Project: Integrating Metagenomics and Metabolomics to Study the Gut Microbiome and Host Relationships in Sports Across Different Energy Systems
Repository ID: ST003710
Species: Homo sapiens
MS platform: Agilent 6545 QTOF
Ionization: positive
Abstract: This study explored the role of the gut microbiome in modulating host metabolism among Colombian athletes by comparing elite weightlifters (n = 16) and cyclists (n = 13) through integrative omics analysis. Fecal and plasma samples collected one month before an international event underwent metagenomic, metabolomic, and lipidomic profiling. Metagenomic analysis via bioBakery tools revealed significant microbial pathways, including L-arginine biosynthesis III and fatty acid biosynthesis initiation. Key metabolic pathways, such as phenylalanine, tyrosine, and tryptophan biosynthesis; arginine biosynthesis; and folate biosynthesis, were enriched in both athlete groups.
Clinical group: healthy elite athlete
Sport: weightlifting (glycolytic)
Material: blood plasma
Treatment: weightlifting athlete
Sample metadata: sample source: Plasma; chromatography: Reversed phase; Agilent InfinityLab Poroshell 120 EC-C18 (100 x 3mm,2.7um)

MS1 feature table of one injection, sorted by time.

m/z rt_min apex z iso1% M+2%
435.348 16.77 2.8e3 - - -
441.299 16.77 2.1e3 - - -
121.072 16.77 1.9e3 - - -
837.672 16.77 1.9e3 - - -
934.882 16.77 1.9e3 - - -
419.351 16.77 1.6e3 - - -
685.204 16.79 4.8e3 - - -
924.272 16.79 2.7e3 - - -
545.408 16.79 2.4e3 - - -
700.601 16.79 2.3e3 - - -
1000.289 16.79 2.1e3 - - -
736.577 16.79 1.7e3 - - -
846.535 16.79 1.5e3 - - -
654.604 16.80 8.3e3 1 50 -
540.448 16.80 6.0e3 1 47 -
327.254 16.80 4.7e3 - - -
251.201 16.80 4.2e3 - - -
998.289 16.80 2.2e3 - - -
298.380 16.80 2.2e3 - - -
523.436 16.82 5.8e3 1 39 -
497.423 16.82 4.1e3 - - -
488.395 16.82 4.1e3 - - -
733.612 16.82 2.1e3 - - -
543.432 16.82 1.9e3 - - -
403.359 16.82 1.7e3 - - -
521.425 16.84 7.7e3 1 36 -
747.574 16.84 5.9e3 - - -
637.503 16.84 4.0e3 1 42 -
615.518 16.84 3.0e3 - - -
503.409 16.84 2.7e3 - - -
543.402 16.84 2.6e3 - - -
992.739 16.84 2.0e3 - - -
369.429 16.84 1.8e3 - - -
876.670 16.84 1.7e3 - - -
630.479 16.85 4.1e3 - - -
547.403 16.85 3.9e3 - - -
858.650 16.85 3.5e3 - - -
704.523 16.85 2.7e3 1 62 -
778.575 16.85 1.9e3 - - -
277.217 16.85 1.8e3 - - -
850.252 16.87 7.4e3 1 82 67
701.411 16.87 3.8e3 1 50 -
774.636 16.87 2.6e3 - - -
854.700 16.87 2.2e3 - - -
536.167 16.87 1.8e3 - - -
933.512 16.87 1.7e3 - - -
844.618 16.87 1.6e3 - - -
858.497 16.89 8.4e3 1 60 -
584.474 16.89 6.7e3 1 35 -
102.092 16.89 3.1e3 - - -
620.497 16.89 2.8e3 - - -
748.578 16.89 2.6e3 - - -
624.595 16.89 2.0e3 - - -
253.253 16.89 1.8e3 - - -
819.516 16.89 1.7e3 - - -
285.335 16.89 1.7e3 - - -
687.444 16.89 1.5e3 - - -
722.551 16.89 1.4e3 - - -
425.399 16.90 5.3e3 - - -
283.263 16.90 3.6e3 - - -
738.572 16.90 3.2e3 - - -
265.253 16.90 2.5e3 - - -
299.259 16.90 2.4e3 - - -
999.290 16.90 2.0e3 - - -
776.609 16.90 2.0e3 - - -
177.112 16.90 1.9e3 - - -
721.504 16.90 1.9e3 - - -
885.513 16.90 1.6e3 - - -
607.392 16.92 6.0e3 1 50 -
797.589 16.92 5.6e3 - - -
551.462 16.92 3.9e3 - - -
776.579 16.92 3.4e3 - - -
573.450 16.92 3.0e3 - - -
671.469 16.92 2.9e3 - - -
263.237 16.92 2.6e3 - - -
848.648 16.92 2.4e3 - - -
672.473 16.92 2.2e3 - - -
835.667 16.92 2.2e3 - - -
233.154 16.92 2.2e3 - - -
227.202 16.92 1.9e3 - - -
607.432 16.92 1.9e3 - - -
393.322 16.92 1.3e3 - - -
628.501 16.94 5.8e3 1 49 -
1046.791 16.94 2.5e3 1 68 -
719.538 16.94 2.2e3 - - -
825.656 16.94 1.8e3 - - -
717.560 16.94 1.7e3 - - -
854.627 16.94 1.7e3 - - -
507.428 16.95 5.2e3 - - -
434.362 16.95 2.6e3 - - -
739.573 16.95 2.2e3 - - -
792.671 16.95 1.8e3 - - -
957.018 16.95 1.8e3 - - -
726.571 16.97 7.6e3 - - -
764.594 16.97 4.8e3 - - -
672.527 16.97 4.3e3 - - -
723.509 16.97 3.7e3 - - -
563.430 16.97 2.7e3 - - -
163.112 16.97 2.7e3 - - -
898.462 16.97 2.3e3 - - -
340.350 16.97 2.1e3 - - -
706.585 16.97 1.9e3 - - -
924.481 16.97 1.8e3 - - -
463.400 16.98 8.3e3 - - -
586.452 16.98 4.6e3 1 46 -
485.383 16.98 3.8e3 - - -
841.489 16.98 3.1e3 - - -
716.556 16.98 2.9e3 - - -
753.575 16.98 2.1e3 - - -
866.500 16.98 1.9e3 - - -
631.482 16.98 1.8e3 - - -
571.433 16.98 1.6e3 - - -
976.496 16.98 1.6e3 - - -
547.435 17.00 5.3e3 - - -
688.500 17.00 3.8e3 - - -
541.367 17.00 3.3e3 - - -
694.546 17.00 3.2e3 - - -
675.544 17.00 3.1e3 - - -
695.505 17.00 2.0e3 - - -
1059.795 17.00 1.8e3 - - -
548.468 17.00 1.8e3 - - -
547.520 17.00 1.5e3 - - -
98.984 17.02 7.1e3 - - -
709.517 17.02 5.1e3 - - -
456.347 17.02 4.7e3 - - -
682.488 17.02 4.0e3 - - -
897.455 17.02 3.1e3 - - -
521.484 17.02 2.5e3 - - -
458.349 17.02 2.3e3 - - -
922.471 17.02 1.8e3 - - -
794.720 17.02 1.8e3 - - -
850.668 17.02 1.8e3 - - -
868.516 17.02 1.8e3 - - -
898.608 17.02 1.7e3 - - -
865.653 17.02 1.6e3 - - -
840.486 17.03 4.4e3 - - -
777.580 17.03 2.8e3 - - -
525.394 17.03 2.3e3 - - -
903.464 17.03 2.2e3 - - -
431.353 17.03 2.0e3 - - -
521.508 17.03 1.9e3 - - -
884.609 17.05 4.2e3 1 49 -
549.409 17.05 3.9e3 - - -
107.049 17.05 3.3e3 - - -
844.616 17.05 2.5e3 - - -
910.520 17.05 2.3e3 - - -
694.496 17.05 2.3e3 - - -
901.806 17.05 2.0e3 - - -
578.127 17.05 1.8e3 - - -
711.542 17.05 1.6e3 - - -
633.451 17.07 8.5e3 - - -
391.357 17.07 7.3e3 - - -
177.055 17.07 6.1e3 - - -
560.476 17.07 5.0e3 - - -
721.582 17.07 1.9e3 - - -
121.064 17.08 3.4e3 - - -
277.217 17.08 2.3e3 - - -
823.602 17.08 1.9e3 - - -
1070.718 17.10 8.1e3 - - -
631.166 17.10 7.6e3 - - -
498.401 17.10 3.6e3 - - -
578.527 17.10 2.9e3 - - -
924.016 17.10 2.6e3 - - -
645.255 17.10 2.0e3 - - -
421.368 17.10 1.9e3 - - -
97.101 17.10 1.9e3 - - -
255.113 17.12 6.2e3 - - -
605.237 17.12 6.1e3 1 63 -
297.243 17.12 6.0e3 - - -
667.186 17.12 5.1e3 - - -
253.097 17.12 4.0e3 - - -
271.145 17.12 3.8e3 - - -
285.122 17.12 3.4e3 - - -
298.380 17.12 2.3e3 - - -
503.410 17.12 1.4e3 - - -
383.331 17.13 3.3e3 - - -
577.126 17.13 3.1e3 - - -
445.390 17.15 6.5e3 - - -
149.059 17.15 2.9e3 - - -
467.373 17.15 2.8e3 - - -
263.238 17.15 2.3e3 - - -
637.159 17.15 2.2e3 - - -
352.358 17.15 2.0e3 - - -
523.437 17.17 7.2e3 - - -
462.416 17.17 5.9e3 - - -
553.484 17.17 5.3e3 - - -
401.363 17.17 4.4e3 - - -
753.525 17.17 4.3e3 - - -
542.427 17.17 4.2e3 - - -
402.359 17.17 3.4e3 - - -
149.045 17.17 3.2e3 - - -
840.590 17.17 3.1e3 - - -
826.552 17.17 3.0e3 - - -
535.473 17.17 2.9e3 - - -
221.084 17.17 2.9e3 - - -
563.429 17.17 2.6e3 - - -
598.511 17.17 2.1e3 - - -
778.697 17.17 2.1e3 - - -
69.070 17.17 2.0e3 - - -
844.525 17.17 2.0e3 - - -
